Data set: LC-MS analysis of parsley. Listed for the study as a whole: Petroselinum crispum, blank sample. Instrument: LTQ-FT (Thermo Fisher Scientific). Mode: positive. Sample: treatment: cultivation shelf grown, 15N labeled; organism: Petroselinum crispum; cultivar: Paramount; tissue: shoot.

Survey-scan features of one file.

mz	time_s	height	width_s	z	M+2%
231.050	1720	5.0e4	10	-	-
340.161	1722	8.7e4	14	1	-
655.246	1722	8.4e4	12	1	3
249.061	1722	5.2e4	12	1	-
390.049	1722	1.8e4	45	1	-
672.272	1722	1.5e4	14	1	-
633.163	1722	1.4e4	16	1	-
277.092	1725	1.0e5	16	1	-
936.206	1725	8.3e4	14	1	15
642.110	1725	7.3e4	16	1	6
616.158	1725	6.3e4	9	1	-
611.180	1725	5.7e4	14	1	-
907.253	1725	5.4e4	14	1	7
469.110	1725	5.0e4	14	1	-
461.094	1725	4.1e4	14	1	-
613.157	1725	3.2e4	16	1	10
317.085	1725	2.4e4	14	1	-
763.206	1725	1.8e4	9	1	-
616.660	1725	1.7e4	12	2	-
571.188	1725	1.6e4	14	1	-
473.188	1727	1.6e4	14	-	-
777.159	1729	1.2e5	14	1	5
460.182	1729	5.4e4	16	1	4
167.083	1729	4.7e4	9	1	-
639.264	1729	2.7e4	12	1	-
776.163	1729	2.1e4	14	-	-
463.231	1734	1.3e5	23	1	1
551.247	1734	6.7e4	9	1	-
529.242	1734	3.5e4	14	1	4
617.257	1734	1.6e4	14	1	-
531.257	1736	3.8e4	18	1	-
549.244	1736	3.3e4	12	1	-
519.221	1741	5.9e4	12	1	14
477.210	1741	5.5e4	9	1	-
659.268	1741	2.3e4	14	1	-
389.101	1746	5.8e4	25	-	-
655.246	1748	7.6e4	12	1	-
378.176	1748	4.0e4	15	1	-
231.050	1748	3.7e4	12	-	-
493.192	1748	3.1e4	15	1	4
342.213	1748	2.2e4	19	1	-
335.111	1748	2.2e4	41	1	8
672.272	1748	1.8e4	12	1	-
525.146	1750	1.3e5	15	1	2
606.225	1750	1.2e5	15	1	2
497.114	1750	1.1e5	15	1	-
627.154	1750	9.2e4	15	-	-
543.157	1750	9.2e4	15	1	-
479.104	1750	7.8e4	15	1	-
340.161	1750	6.6e4	15	1	-
277.092	1750	6.3e4	20	-	-
309.131	1750	4.9e4	12	1	-
642.110	1750	4.0e4	15	-	-
611.180	1750	2.8e4	15	-	-
936.207	1750	2.2e4	15	1	18
389.041	1750	2.0e4	45	-	-
469.111	1750	1.6e4	10	-	-
317.085	1750	1.6e4	15	1	-
372.187	1753	8.0e4	15	1	-
666.283	1753	6.2e4	12	1	-
687.212	1753	1.9e4	12	1	-
393.117	1753	1.7e4	15	1	-
532.224	1760	5.2e4	15	1	-
335.134	1760	2.0e4	31	1	-
370.171	1763	1.7e4	19	1	-
342.213	1766	1.8e4	14	-	-
433.147	1768	3.9e4	14	1	11
493.192	1768	2.9e4	14	1	-
510.219	1768	2.1e4	14	1	-
403.137	1777	1.2e5	19	1	4
410.239	1777	9.7e4	16	1	-
675.308	1777	6.1e4	13	1	3
751.337	1777	2.7e4	13	1	5
221.115	1777	2.3e4	8	-	-
387.163	1777	2.2e4	19	1	-
767.312	1777	1.7e4	13	1	-
497.223	1779	5.2e4	27	1	-
450.161	1782	3.8e4	13	1	-
372.223	1790	1.5e4	16	1	-
328.160	1793	3.0e4	30	1	-
479.212	1793	2.2e4	17	1	-
535.179	1793	1.7e4	14	1	-
250.129	1793	1.6e4	19	1	-
347.170	1796	2.9e4	19	1	-
221.115	1798	5.7e4	27	1	-
450.161	1801	3.7e4	27	-	-
533.059	1801	2.7e4	16	1	-
625.177	1801	2.4e4	25	1	4
746.236	1801	1.7e4	16	1	5
360.133	1809	2.0e4	16	1	-
506.187	1814	3.5e4	16	1	-
494.187	1820	1.2e5	14	1	-
515.117	1820	1.7e4	14	1	-
324.207	1820	1.6e4	268	-	-
368.228	1823	2.6e4	16	1	-
367.209	1825	4.3e4	24	1	-
457.228	1825	1.4e4	44	1	-
529.169	1831	1.7e4	16	1	-
506.188	1833	2.7e4	13	-	-
319.137	1833	2.5e4	18	-	-
